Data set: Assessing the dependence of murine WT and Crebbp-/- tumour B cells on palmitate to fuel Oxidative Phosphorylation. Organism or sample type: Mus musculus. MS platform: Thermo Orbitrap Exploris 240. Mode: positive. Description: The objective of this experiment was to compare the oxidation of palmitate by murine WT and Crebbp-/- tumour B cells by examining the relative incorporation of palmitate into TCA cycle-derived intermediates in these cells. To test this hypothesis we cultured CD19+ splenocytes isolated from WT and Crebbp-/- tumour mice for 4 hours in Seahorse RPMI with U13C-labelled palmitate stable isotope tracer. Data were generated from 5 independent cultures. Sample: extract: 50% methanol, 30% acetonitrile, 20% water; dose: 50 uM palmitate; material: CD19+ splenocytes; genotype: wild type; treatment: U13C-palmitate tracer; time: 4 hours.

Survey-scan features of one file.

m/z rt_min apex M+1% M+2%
250.051 14.54 6.6e5 - -
406.189 14.54 6.2e5 - -
445.165 14.54 6.1e5 - -
405.200 14.54 3.7e5 - -
374.904 14.54 7.7e4 - -
95.061 14.56 9.3e5 - -
351.938 14.56 8.9e4 - -
118.086 14.57 8.1e5 - -
290.123 14.57 1.3e5 - -
656.253 14.61 7.6e4 - -
236.897 14.61 6.5e4 - -
251.054 14.61 6.1e4 - -
95.061 14.62 8.5e5 - -
96.957 14.62 1.6e5 - -
407.193 14.66 5.1e4 - -
212.089 14.67 3.5e5 - -
215.094 14.67 1.6e5 - -
89.107 14.67 5.6e4 - -
212.053 14.67 4.9e4 - -
95.061 14.69 8.7e5 - -
128.954 14.69 5.6e5 - -
216.066 14.69 6.7e4 - -
827.923 14.69 4.9e4 - -
356.006 14.70 1.1e5 - -
238.898 14.74 8.5e4 - -
136.950 14.75 7.3e4 - -
362.898 14.75 6.8e4 - -
236.073 14.77 1.8e5 - -
600.284 14.77 1.4e5 - -
296.926 14.77 1.1e5 - -
339.621 14.77 7.8e4 - -
101.079 14.78 3.7e5 5 -
212.101 14.78 2.3e5 8 10
621.319 14.78 7.4e4 - -
242.907 14.78 4.7e4 - -
162.929 14.80 2.6e5 - -
186.944 14.80 8.0e4 - -
260.880 14.80 8.0e4 - -
395.999 14.80 7.1e4 - -
284.921 14.80 5.5e4 - -
